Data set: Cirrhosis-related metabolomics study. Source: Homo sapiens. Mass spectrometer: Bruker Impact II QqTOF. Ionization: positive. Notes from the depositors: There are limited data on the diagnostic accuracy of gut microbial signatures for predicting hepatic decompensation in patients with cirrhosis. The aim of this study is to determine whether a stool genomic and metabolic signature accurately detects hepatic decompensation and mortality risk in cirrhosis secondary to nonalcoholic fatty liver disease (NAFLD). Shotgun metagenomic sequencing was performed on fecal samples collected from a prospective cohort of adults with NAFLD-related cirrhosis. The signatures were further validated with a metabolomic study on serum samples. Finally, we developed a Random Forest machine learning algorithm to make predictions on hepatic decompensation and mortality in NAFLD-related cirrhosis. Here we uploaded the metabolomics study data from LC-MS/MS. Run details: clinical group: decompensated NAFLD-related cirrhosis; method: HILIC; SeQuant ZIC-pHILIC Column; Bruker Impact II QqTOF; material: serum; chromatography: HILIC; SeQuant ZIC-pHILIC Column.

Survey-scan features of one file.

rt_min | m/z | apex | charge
32.90 | 342.308 | 5.0e2 | -
32.90 | 314.154 | 4.9e2 | -
32.92 | 102.132 | 7.3e2 | -
32.92 | 227.177 | 5.0e2 | -
32.92 | 168.079 | 4.8e2 | -
32.93 | 696.937 | 6.7e2 | -
32.93 | 682.495 | 5.2e2 | -
32.93 | 162.083 | 4.6e2 | -
32.95 | 211.175 | 9.0e2 | -
32.95 | 241.187 | 7.4e2 | -
32.98 | 159.071 | 6.9e2 | -
32.98 | 419.324 | 6.6e2 | -
32.98 | 107.075 | 4.3e2 | -
32.98 | 171.108 | 6.9e2 | -
32.98 | 216.131 | 6.4e2 | -
32.98 | 240.059 | 5.9e2 | -
32.98 | 344.235 | 5.7e2 | -
33.02 | 115.076 | 1.0e3 | -
33.02 | 347.204 | 9.5e2 | -
33.02 | 283.234 | 7.5e2 | -
33.03 | 328.329 | 6.0e2 | -
33.03 | 382.090 | 5.7e2 | -
33.09 | 339.351 | 7.7e2 | -
33.09 | 199.138 | 6.6e2 | -
33.09 | 723.948 | 5.7e2 | -
33.09 | 115.092 | 6.6e2 | -
33.09 | 376.348 | 6.4e2 | -
33.09 | 89.064 | 6.2e2 | -
33.09 | 163.139 | 5.6e2 | -
33.12 | 110.064 | 4.6e2 | -
33.12 | 281.256 | 4.2e2 | -
33.13 | 315.239 | 9.8e2 | -
33.13 | 340.043 | 8.3e2 | -
33.13 | 272.230 | 5.3e2 | -
33.13 | 113.076 | 4.3e2 | -
33.15 | 629.386 | 3.9e2 | -
33.17 | 241.186 | 8.0e2 | -
33.17 | 311.268 | 7.5e2 | -
33.17 | 251.996 | 5.7e2 | -
33.17 | 227.173 | 5.5e2 | -
